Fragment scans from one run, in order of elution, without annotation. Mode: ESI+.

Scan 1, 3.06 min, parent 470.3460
72.0814, 243
162.0453, 228
167.0796, 309
209.0397, 441
209.0749, 294
229.1586, 346
242.1443, 250
322.2481, 493
341.2370, 309
382.1868, 287
407.1831, 258
435.1171, 243
453.3449, 1000
454.3573, 316

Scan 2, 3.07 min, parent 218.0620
104.0511, 52
116.0515, 37
143.0331, 31
145.0545, 98
146.0619, 46
160.0614, 31
169.0417, 111
170.0475, 1000
170.0565, 230
171.0515, 119
173.0706, 62
174.1261, 42
187.0807, 241
187.0909, 96

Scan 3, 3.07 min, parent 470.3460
196.1776, 382
201.1405, 316
209.1670, 647
210.1481, 794
245.0594, 426
254.2097, 390
266.1569, 360
275.1270, 301
336.3262, 368
337.2249, 529
343.3134, 323
371.1015, 323
453.3415, 1000
454.3500, 331

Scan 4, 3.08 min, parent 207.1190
84.9582, 1000
84.9647, 594
90.0497, 78
91.0535, 52
91.0632, 49
101.0412, 78
105.0701, 81
108.0438, 285
119.0497, 107
120.9566, 135
138.9760, 162
147.0361, 52
149.0263, 56
150.0997, 50

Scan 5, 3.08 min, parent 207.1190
75.0433, 71
84.9609, 1000
91.0509, 56
103.0546, 59
108.0436, 239
108.0545, 147
110.0377, 47
123.0619, 47
125.0713, 86
127.0549, 63
147.0489, 44
162.0502, 44
164.0547, 112
165.0797, 126

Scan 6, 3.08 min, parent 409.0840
126.0602, 505
139.0840, 475
163.0440, 505
164.0754, 416
170.0456, 505
185.0365, 1000
201.1385, 475
246.0482, 406
247.0587, 376
281.1451, 574
312.1490, 663
320.1225, 396
348.2468, 495
391.1797, 574

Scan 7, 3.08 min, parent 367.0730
145.0195, 123
145.0409, 76
183.1108, 90
189.0434, 167
189.0541, 192
203.0465, 74
211.1431, 95
231.0530, 72
233.0721, 645
257.1229, 99
259.0860, 175
277.1017, 1000
278.1287, 77
321.1231, 574

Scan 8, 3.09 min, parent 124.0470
77.0387, 1000
78.0397, 28
79.0547, 408
80.0525, 40
106.0629, 306
106.0688, 235

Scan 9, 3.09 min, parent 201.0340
128.0726, 36
129.0509, 44
130.0615, 55
131.0615, 121
158.0476, 450
158.0731, 22
159.0447, 36
170.0520, 41
173.0642, 34
173.0748, 44
175.0301, 393
175.0395, 363
186.0443, 1000
187.0440, 93

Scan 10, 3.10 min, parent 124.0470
51.0218, 28
77.0391, 1000
78.0414, 43
78.0506, 25
79.0548, 341
80.0595, 28
106.0622, 100
106.0686, 185

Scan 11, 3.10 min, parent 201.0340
73.9448, 24
97.0026, 22
128.0668, 28
129.0406, 38
131.0588, 287
131.0663, 77
142.0519, 25
158.0499, 598
158.0703, 27
159.0508, 102
175.0321, 878
175.0407, 211
186.0424, 1000
187.0494, 119

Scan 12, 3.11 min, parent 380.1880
82.0743, 511
116.0742, 438
141.0912, 396
164.1077, 542
178.0556, 479
190.0902, 344
200.1680, 490
254.1282, 483
262.1493, 396
263.0111, 417
266.1806, 1000
266.1940, 438
320.0046, 417
345.0304, 396

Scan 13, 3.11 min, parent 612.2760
108.0471, 43
176.1086, 51
176.1167, 77
238.1106, 46
265.0863, 161
265.0969, 76
338.0631, 46
377.1430, 45
414.2242, 55
450.2405, 1000
451.2358, 147
451.2524, 193
491.2252, 43
576.1198, 73

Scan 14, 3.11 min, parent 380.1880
100.1139, 350
139.0727, 291
145.0502, 320
182.1065, 505
223.0941, 340
237.0947, 320
259.0639, 282
266.1818, 1000
267.1938, 398
289.1299, 388
299.0799, 282
308.1024, 282
335.1086, 718
380.1846, 579

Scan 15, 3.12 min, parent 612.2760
116.0716, 44
176.1111, 262
187.0393, 69
187.0485, 54
247.0827, 76
257.1131, 42
265.0798, 90
265.0926, 160
329.1807, 86
407.2526, 41
420.1774, 100
435.3764, 47
450.2390, 1000
451.2422, 320

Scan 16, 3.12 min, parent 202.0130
97.0791, 39
129.0713, 24
131.0584, 200
131.0669, 165
132.0602, 38
132.0727, 31
143.0669, 28
159.0568, 41
170.0768, 62
175.0345, 1000
176.0359, 179
185.1323, 30
187.0490, 122
187.0601, 26

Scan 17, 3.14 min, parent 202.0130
95.0221, 171
130.0651, 241
131.0607, 566
132.0704, 269
141.0108, 192
158.0487, 164
159.0468, 290
159.0610, 367
170.0473, 147
175.0307, 1000
175.0379, 892
176.0326, 235
176.0411, 257
187.0492, 796

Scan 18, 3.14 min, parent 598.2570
172.1420, 27
176.1006, 87
176.1098, 232
244.0942, 27
265.0859, 112
265.0959, 49
315.1740, 33
322.1488, 36
323.1452, 31
436.2237, 1000
437.2162, 104
437.2319, 98
526.3431, 21

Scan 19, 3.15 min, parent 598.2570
172.1496, 23
176.1069, 361
187.0445, 21
233.1673, 34
244.0948, 32
265.0773, 41
265.0891, 69
315.1719, 32
316.1736, 31
365.1546, 23
436.2239, 1000
437.2315, 134
460.4055, 25

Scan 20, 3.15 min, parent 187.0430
77.0429, 200
86.9786, 129
104.0537, 331
114.0356, 241
115.0447, 424
115.0587, 378
143.0421, 530
143.0618, 229
158.1037, 269
159.1055, 192
170.0460, 1000
170.0598, 152
171.0605, 186
172.1147, 263

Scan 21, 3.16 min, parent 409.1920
95.0666, 818
120.0827, 598
142.0898, 1000
143.0917, 338
144.0621, 338
158.0759, 520
188.0311, 390
195.0960, 740
229.0598, 338
245.0812, 351
288.1470, 909
328.1846, 364
351.1935, 883
364.1823, 585

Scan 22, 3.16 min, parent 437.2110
140.0758, 188
141.1034, 155
178.0955, 126
200.0421, 148
203.0897, 112
211.1243, 101
228.1014, 133
235.1104, 231
280.1665, 696
280.1831, 159
292.1585, 409
292.1685, 1000
293.2430, 150
344.0961, 126

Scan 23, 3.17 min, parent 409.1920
173.0125, 333
197.0776, 333
201.0120, 576
201.0804, 687
226.0638, 1000
235.0701, 333
241.0604, 555
269.0629, 363
294.0410, 616
313.1357, 454
323.0451, 434
351.1901, 695
365.1990, 475
389.0988, 323

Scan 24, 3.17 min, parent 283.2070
87.0518, 60
89.0618, 53
100.1119, 181
112.1139, 1000
112.1228, 203
113.1140, 77
113.1196, 61
140.1424, 92
140.1485, 74
141.1485, 50
165.0300, 60
184.1331, 66
194.0582, 48
201.0918, 48

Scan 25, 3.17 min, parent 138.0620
55.9371, 49
69.0672, 42
77.0393, 44
79.0507, 47
79.0597, 208
89.0370, 69
93.0403, 42
94.0611, 44
94.0670, 44
96.9616, 75
106.0675, 375
108.0811, 82
120.0816, 472
121.0893, 1000

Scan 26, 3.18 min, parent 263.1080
103.0560, 198
107.0664, 161
116.0666, 189
116.0739, 166
116.0798, 171
120.0826, 1000
120.0890, 441
121.0833, 227
121.0961, 140
130.0928, 140
164.0754, 115
165.0641, 118
188.1429, 123
218.1586, 176

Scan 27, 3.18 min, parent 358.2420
114.0915, 587
114.0995, 283
115.0934, 90
209.1644, 109
215.1499, 98
227.1778, 317
228.1615, 1000
229.1715, 179
245.1851, 352
246.1955, 81
322.2547, 162
340.2548, 189
341.2411, 243
342.2543, 110

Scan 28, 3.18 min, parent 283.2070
83.0896, 47
94.0740, 32
100.1119, 125
101.1183, 34
112.1126, 1000
119.0570, 34
125.1228, 36
140.1426, 124
172.1310, 53
172.1440, 76
184.1381, 50
198.1304, 35
238.1114, 39
266.1769, 32

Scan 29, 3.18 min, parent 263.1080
70.0625, 154
93.0686, 72
103.0572, 108
109.0819, 66
109.9755, 73
116.0717, 304
120.0781, 279
120.0852, 1000
142.0097, 64
160.0873, 75
181.0989, 89
182.0452, 77
187.0540, 72
201.0435, 64

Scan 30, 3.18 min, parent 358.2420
96.0805, 118
100.0746, 129
114.0927, 754
182.1553, 67
196.1681, 72
209.1648, 194
213.1995, 80
227.1764, 300
228.1606, 1000
245.1874, 401
322.2496, 115
340.2610, 147
341.2398, 79
341.2604, 91

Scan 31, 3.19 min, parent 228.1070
93.0589, 39
120.0801, 36
212.1078, 477
213.1155, 1000
214.1178, 63

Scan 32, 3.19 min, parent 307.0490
71.0530, 175
114.0994, 160
117.0352, 190
117.0567, 108
149.0607, 151
175.0740, 123
177.0533, 1000
185.0428, 316
190.1360, 102
192.1249, 238
199.0972, 211
211.1909, 114
225.0977, 199
261.1123, 211

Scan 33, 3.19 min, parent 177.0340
90.0328, 1000
90.0400, 425
91.0566, 240
92.0495, 181
117.0435, 263
118.0517, 313
119.0358, 246
133.0166, 177
145.0375, 640
145.0455, 410
146.0226, 171
146.0290, 253
146.0428, 232
146.0571, 382

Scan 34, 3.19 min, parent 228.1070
120.0761, 39
120.0831, 78
121.0810, 38
196.1144, 29
212.1075, 574
213.1155, 1000
214.1192, 69

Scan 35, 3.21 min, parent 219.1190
77.0366, 54
83.0857, 50
95.0601, 470
96.0422, 57
104.0321, 101
117.0561, 68
118.9258, 41
123.0664, 188
125.9941, 55
137.0707, 474
137.0837, 122
138.0917, 1000
201.0493, 105
204.0871, 47

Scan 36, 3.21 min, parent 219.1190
94.0667, 99
95.0599, 441
95.0664, 174
96.0442, 62
120.0784, 58
122.0612, 82
123.0699, 468
128.0700, 94
133.0877, 95
137.0701, 563
137.0781, 204
138.0930, 1000
146.1019, 60
176.0598, 126

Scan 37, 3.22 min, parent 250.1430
91.0558, 1000
92.0139, 54
107.0491, 57
120.9558, 71
132.0518, 67
150.0522, 94
150.0856, 71
158.1180, 501
158.1258, 231
168.0667, 133
172.9231, 54
201.8474, 58
233.1206, 65
250.1439, 57

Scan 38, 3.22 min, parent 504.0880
70.9488, 33
162.0154, 43
193.1730, 38
234.0406, 56
273.1316, 58
306.0585, 1000
307.0589, 146
307.0789, 30
307.1626, 32
314.2211, 31
343.1670, 34
383.0944, 159
389.1536, 31
486.3547, 46

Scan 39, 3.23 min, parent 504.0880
162.0211, 113
170.0861, 76
177.0636, 76
221.1498, 79
290.0686, 60
297.2292, 79
306.0586, 1000
307.0691, 209
331.1443, 51
360.1642, 57
377.1691, 97
383.0923, 188
445.2838, 48
473.2265, 50

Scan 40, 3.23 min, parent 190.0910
91.0569, 181
107.0728, 132
120.0837, 344
129.0673, 123
134.0988, 181
135.0489, 159
146.0965, 501
147.0981, 189
147.1047, 671
148.1118, 616
150.0511, 129
155.0902, 152
162.0923, 1000
188.1131, 183

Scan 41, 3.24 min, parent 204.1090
121.1073, 468
127.1106, 182
145.0891, 250
146.0958, 341
147.1142, 173
160.1124, 726
160.1210, 194
161.1189, 870
162.1284, 1000
163.1249, 182
169.0666, 173
176.1024, 168
176.1080, 400
187.0424, 214

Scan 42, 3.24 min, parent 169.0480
71.0640, 72
87.0576, 95
91.9813, 136
92.0568, 76
113.9517, 83
115.0541, 1000
115.0641, 163
116.0664, 106
120.9972, 129
140.0596, 80
141.0614, 159
142.0655, 224
151.0721, 110
167.0566, 76

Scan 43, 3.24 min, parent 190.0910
91.0535, 173
106.0689, 188
120.0768, 167
120.0843, 559
121.9753, 181
130.0679, 203
132.0492, 237
132.0882, 188
146.1004, 903
147.0996, 368
147.1091, 235
148.1108, 953
148.1188, 1000
162.0921, 360

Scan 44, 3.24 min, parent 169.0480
66.0172, 136
68.9868, 278
87.0523, 123
95.0590, 556
99.0048, 136
104.9966, 136
111.0102, 129
115.0537, 1000
115.0599, 682
116.0581, 155
126.0306, 233
129.0567, 136
142.0656, 278
167.2126, 233

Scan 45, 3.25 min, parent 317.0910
117.0412, 350
149.0273, 400
173.9592, 248
189.0051, 885
190.0195, 367
197.0997, 293
217.1051, 1000
217.1139, 375
218.1021, 214
231.0284, 299
235.1164, 248
236.0953, 350
255.1301, 249
259.1147, 327

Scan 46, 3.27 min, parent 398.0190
112.1188, 80
114.0655, 90
142.0950, 88
149.0265, 93
229.9271, 108
267.0296, 140
285.0363, 85
311.0104, 228
313.0321, 269
313.0457, 105
339.1171, 143
357.0185, 1000
357.0361, 420
358.0283, 176

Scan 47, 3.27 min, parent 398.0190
149.0287, 136
255.9027, 128
267.0347, 242
298.1924, 265
311.0180, 208
311.1363, 154
311.8317, 134
315.9409, 154
329.0184, 361
329.0369, 236
336.1660, 139
357.0165, 1000
357.0324, 288
358.0241, 322

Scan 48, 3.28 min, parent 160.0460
89.0387, 201
90.0443, 71
90.0508, 161
91.0513, 73
101.0400, 61
102.0420, 159
102.0526, 59
117.0582, 1000
118.0671, 70
128.0442, 62
128.0517, 153
129.0547, 155
129.0625, 199
145.0650, 56

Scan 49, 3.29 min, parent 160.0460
89.0379, 80
89.0430, 63
90.0472, 282
101.0384, 117
102.0452, 183
102.0493, 83
117.0575, 1000
118.0616, 60
128.0457, 148
128.0552, 135
129.0546, 307
129.0632, 159
133.1134, 62
145.0557, 92

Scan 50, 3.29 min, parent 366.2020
123.0157, 300
126.0575, 390
136.0761, 299
152.0525, 317
193.0698, 374
230.0440, 292
238.0849, 544
239.1376, 333
302.0286, 300
331.1768, 1000
348.2024, 438
349.1726, 682
349.1980, 471
366.1984, 512

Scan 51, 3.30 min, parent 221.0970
78.0360, 138
94.9485, 83
121.0408, 1000
128.0644, 98
132.0860, 71
132.0912, 69
133.0672, 81
134.0976, 73
139.0511, 830
141.0735, 92
175.0477, 66
176.1454, 125
204.1124, 74
221.0951, 65

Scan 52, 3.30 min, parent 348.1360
119.9723, 83
149.0237, 393
149.0311, 152
149.9788, 431
150.0333, 126
165.9692, 126
165.9759, 92
174.0548, 1000
175.0607, 128
175.1206, 332
175.9580, 97
193.9653, 657
194.9715, 197
265.9486, 481

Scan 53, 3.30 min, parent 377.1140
70.0673, 147
109.0620, 147
167.9946, 156
198.0947, 181
215.1323, 322
217.1041, 196
249.0213, 215
261.1330, 126
265.0670, 141
296.1074, 129
318.2207, 203
319.1225, 177
319.1396, 1000
337.1368, 129

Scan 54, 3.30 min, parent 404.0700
107.0712, 37
149.0750, 39
168.0452, 40
175.0467, 34
211.0237, 90
212.0301, 45
243.1505, 994
264.0536, 41
264.0640, 47
345.1402, 36
362.1870, 41
369.1801, 54
373.0789, 1000
374.0874, 107

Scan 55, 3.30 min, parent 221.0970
105.0714, 165
120.0805, 192
121.0383, 1000
121.0476, 158
121.0824, 171
122.0454, 99
123.0555, 173
139.0511, 950
139.0609, 147
140.0809, 222
141.1086, 90
175.0729, 106
176.0720, 136
193.1123, 97

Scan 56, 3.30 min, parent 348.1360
130.0987, 45
147.9622, 124
149.0231, 500
149.0335, 69
149.9772, 343
165.9682, 94
174.0573, 1000
175.0569, 48
175.1180, 179
175.9604, 176
193.9680, 794
203.9579, 96
221.9875, 47
265.9500, 231

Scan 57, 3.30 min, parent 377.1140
83.0869, 94
129.0571, 105
149.0207, 108
185.1175, 105
215.1428, 217
216.0245, 91
217.1066, 128
220.0739, 100
264.0451, 148
275.1095, 257
275.1246, 270
319.1355, 1000
348.1384, 117
360.1425, 137

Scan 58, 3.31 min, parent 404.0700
169.1018, 50
172.0417, 47
204.1091, 61
207.0616, 77
207.0704, 61
212.0321, 151
243.1502, 1000
243.1621, 361
285.1651, 38
304.1658, 47
342.0717, 44
360.1051, 56
373.0771, 832
374.0803, 129

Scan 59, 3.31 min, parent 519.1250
154.0945, 36
279.0846, 32
387.1055, 1000
388.1104, 110

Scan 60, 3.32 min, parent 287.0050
91.0582, 147
130.1064, 160
132.9954, 195
149.0246, 166
152.0751, 195
156.9819, 169
158.9769, 211
160.9902, 411
184.9720, 236
204.9812, 1000
204.9926, 319
228.9715, 176
230.1773, 268
239.0829, 147

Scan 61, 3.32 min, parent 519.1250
149.0325, 22
279.0850, 29
387.1065, 1000
388.1153, 95

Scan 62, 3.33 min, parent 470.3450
114.0912, 38
162.0366, 1000
162.0440, 330
163.0387, 72
163.0489, 33
209.1675, 111
210.1491, 91
227.1728, 40
244.2051, 45
343.3081, 80
357.2839, 65
435.3361, 58
452.3573, 43
453.3457, 183

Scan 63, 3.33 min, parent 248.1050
84.0479, 98
107.0754, 104
112.0961, 99
125.0036, 149
128.0466, 89
129.0687, 84
145.0381, 73
166.0489, 86
166.0901, 1000
166.0977, 273
180.1047, 86
203.0791, 93
211.1511, 78
212.1466, 114

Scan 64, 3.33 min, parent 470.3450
114.0934, 28
162.0380, 1000
163.0418, 91
213.1894, 24
244.1963, 32
322.2496, 32
357.2872, 43
452.3544, 32
453.3479, 120

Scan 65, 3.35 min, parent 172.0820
72.9370, 117
91.0522, 108
117.0575, 80
117.0629, 148
128.0603, 165
129.0700, 112
130.0661, 158
130.0789, 158
141.0601, 78
156.0785, 252
156.0853, 274
157.0902, 1000
158.0982, 121
172.0790, 169

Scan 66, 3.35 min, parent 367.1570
69.0405, 534
70.0707, 452
119.0565, 671
126.0539, 534
148.0729, 699
164.0914, 452
181.0159, 644
208.1343, 562
232.0769, 603
239.1386, 850
252.1045, 699
263.1868, 1000
308.2019, 622
331.1727, 794

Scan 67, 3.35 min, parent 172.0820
71.9385, 147
72.9262, 93
79.0549, 97
89.9400, 421
91.0624, 140
103.0554, 157
115.0526, 320
128.0607, 190
131.0749, 195
156.0793, 317
157.0837, 307
157.0906, 1000
157.0995, 245
170.0972, 277

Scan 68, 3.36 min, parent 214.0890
87.0458, 22
106.0690, 25
198.0921, 486
199.0994, 1000
200.1045, 65

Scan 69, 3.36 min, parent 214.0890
106.0681, 60
198.0925, 608
199.0993, 1000
200.1004, 40
200.1109, 27

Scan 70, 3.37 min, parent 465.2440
175.0327, 360
181.0578, 427
191.0230, 551
214.1908, 393
237.0188, 697
281.1539, 393
286.1194, 551
293.1708, 764
322.2647, 517
329.0930, 865
334.1721, 753
376.1696, 1000
390.1584, 416
394.2586, 517

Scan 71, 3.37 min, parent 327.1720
70.0642, 99
73.0704, 89
89.0591, 1000
89.0661, 370
112.1096, 160
117.0920, 145
133.0879, 345
204.9889, 175
226.0584, 86
243.0340, 84
246.1505, 132
256.1466, 104
278.2131, 96
310.2330, 175

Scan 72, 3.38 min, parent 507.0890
140.0671, 118
192.1540, 81
226.1464, 86
252.1248, 89
263.9213, 73
309.0599, 1000
310.0647, 176
322.0687, 141
343.0845, 76
380.1182, 76
427.2032, 81
435.1640, 79
445.1087, 149
466.2537, 162

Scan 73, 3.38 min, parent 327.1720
70.0689, 141
89.0562, 425
89.0604, 1000
89.0677, 183
112.1138, 120
131.0770, 162
133.0872, 296
192.1040, 135
193.1014, 128
210.1479, 149
229.0405, 217
245.8927, 168
282.1629, 128
309.1958, 141

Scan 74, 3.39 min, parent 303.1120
130.0858, 502
146.0352, 613
157.0108, 600
157.0807, 460
157.1082, 460
160.0783, 446
164.0696, 655
202.8810, 585
215.0803, 432
217.1085, 1000
221.0916, 921
221.1320, 711
257.1006, 781
268.1190, 502

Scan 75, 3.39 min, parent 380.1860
176.0782, 37
266.1850, 1000
267.1886, 112
304.0920, 26

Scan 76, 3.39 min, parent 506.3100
120.0796, 465
153.0298, 380
184.1454, 1000
238.0352, 324
256.0428, 409
262.1442, 409
263.0931, 394
283.0562, 634
377.0919, 366
389.1397, 338
390.1512, 366
427.2375, 394
449.0879, 451
489.1313, 352

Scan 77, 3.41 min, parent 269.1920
107.0851, 147
109.0988, 388
109.1053, 1000
110.1055, 166
117.0724, 142
135.0797, 150
152.1063, 488
153.0924, 521
153.1006, 285
169.1422, 142
170.1167, 506
170.1246, 384
206.1344, 179
252.2021, 174

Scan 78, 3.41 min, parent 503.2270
161.0602, 193
175.0371, 215
177.0524, 278
177.0626, 362
201.0572, 335
246.1124, 176
305.1598, 310
306.1700, 1000
325.1154, 543
342.1446, 193
388.0633, 321
438.1957, 281
455.2181, 174
456.2305, 154

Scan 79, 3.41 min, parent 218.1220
107.0788, 144
120.0800, 761
120.0917, 110
121.0820, 196
121.0920, 1000
131.0784, 163
146.0966, 138
147.1114, 110
159.0350, 131
160.1109, 184
161.1136, 114
170.0477, 136
174.0494, 140
174.0614, 201

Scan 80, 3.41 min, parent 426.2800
100.1126, 1000
122.0635, 97
226.1495, 86
231.0431, 68
256.0467, 73
265.1146, 78
265.1408, 73
279.0350, 86
288.1966, 78
294.1199, 70
319.1301, 107
333.1116, 68
348.2342, 110
367.0124, 99

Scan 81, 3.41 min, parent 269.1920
67.0513, 134
79.0559, 99
81.0695, 117
109.1028, 1000
118.0714, 94
124.1186, 111
125.1007, 128
134.0964, 83
152.1098, 269
165.0849, 81
170.1085, 154
170.1196, 548
187.1449, 95
187.1526, 125

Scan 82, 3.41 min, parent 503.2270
114.1122, 180
177.0562, 167
201.0611, 161
204.0709, 155
246.1248, 195
266.0992, 152
274.1331, 152
305.1685, 242
306.1671, 1000
307.1901, 254
325.1024, 198
438.1991, 412
438.2166, 217
456.2228, 180

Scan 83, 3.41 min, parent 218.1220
106.0778, 154
120.0824, 629
121.0031, 109
121.0893, 1000
122.0945, 217
131.0574, 111
134.0531, 157
141.0084, 101
146.0973, 429
146.1088, 114
161.1217, 167
174.0593, 136
201.0606, 111
204.1367, 169

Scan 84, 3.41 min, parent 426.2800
83.0860, 156
100.1124, 1000
141.0840, 123
177.1303, 99
180.1054, 99
217.0361, 123
231.1767, 120
265.1144, 210
294.1268, 120
323.1168, 192
338.0168, 186
363.0958, 105
391.2197, 111
391.2357, 210

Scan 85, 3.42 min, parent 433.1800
146.0674, 653
166.0745, 1000
168.2193, 542
207.1161, 458
208.0637, 472
218.1294, 472
225.1606, 625
242.9845, 709
254.9731, 444
279.0763, 597
297.1143, 430
298.0416, 486
361.1671, 514
417.1318, 861

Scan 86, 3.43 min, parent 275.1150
131.0500, 439
131.0617, 857
134.0278, 250
146.0157, 286
148.0752, 214
158.1028, 315
169.1064, 256
175.0543, 792
188.9967, 214
190.0936, 280
194.0902, 1000
202.0293, 655
216.1388, 268
230.0653, 268

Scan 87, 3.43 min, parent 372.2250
100.0799, 51
114.0921, 1000
133.0672, 68
160.1152, 63
162.0960, 58
182.0507, 63
207.1133, 82
227.1170, 79
227.1788, 473
227.2007, 51
264.1570, 98
274.1446, 77
274.1957, 60
297.1154, 128

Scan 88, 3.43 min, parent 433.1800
125.0568, 667
176.1100, 417
181.0709, 667
228.0108, 429
234.1560, 452
294.1453, 429
302.0821, 321
312.1206, 393
317.1949, 369
324.0886, 548
352.1063, 405
355.0838, 440
355.0995, 655
381.2376, 1000

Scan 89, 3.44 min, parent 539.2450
144.1054, 482
191.0814, 393
217.0388, 1000
235.1516, 464
281.1820, 393
328.1168, 429
361.2126, 696
411.1598, 464
440.0970, 429
459.0199, 464
500.4265, 500
519.2737, 429
522.2304, 553
529.7584, 589

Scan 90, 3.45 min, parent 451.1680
94.0283, 328
98.0359, 83
122.0221, 787
122.0292, 1000
127.0454, 95
140.0316, 223
204.0008, 93
208.1414, 165
220.0992, 135
226.1526, 126
244.1644, 105
262.0669, 88
371.0611, 121
393.9692, 88

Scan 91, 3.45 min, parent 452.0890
94.0316, 245
97.0246, 85
97.0308, 202
109.0312, 229
122.0242, 1000
122.0317, 296
123.0324, 152
140.0306, 272
140.0371, 784
141.0369, 83
205.0485, 72
266.0668, 116
393.1708, 62
409.1116, 85

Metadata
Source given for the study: cover crops
Preparation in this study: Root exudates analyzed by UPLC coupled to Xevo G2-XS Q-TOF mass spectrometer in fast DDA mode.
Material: root exudate
Study: CoverCrop RootExudates LCMS/MS DDA
Keywords: cover crops
Repository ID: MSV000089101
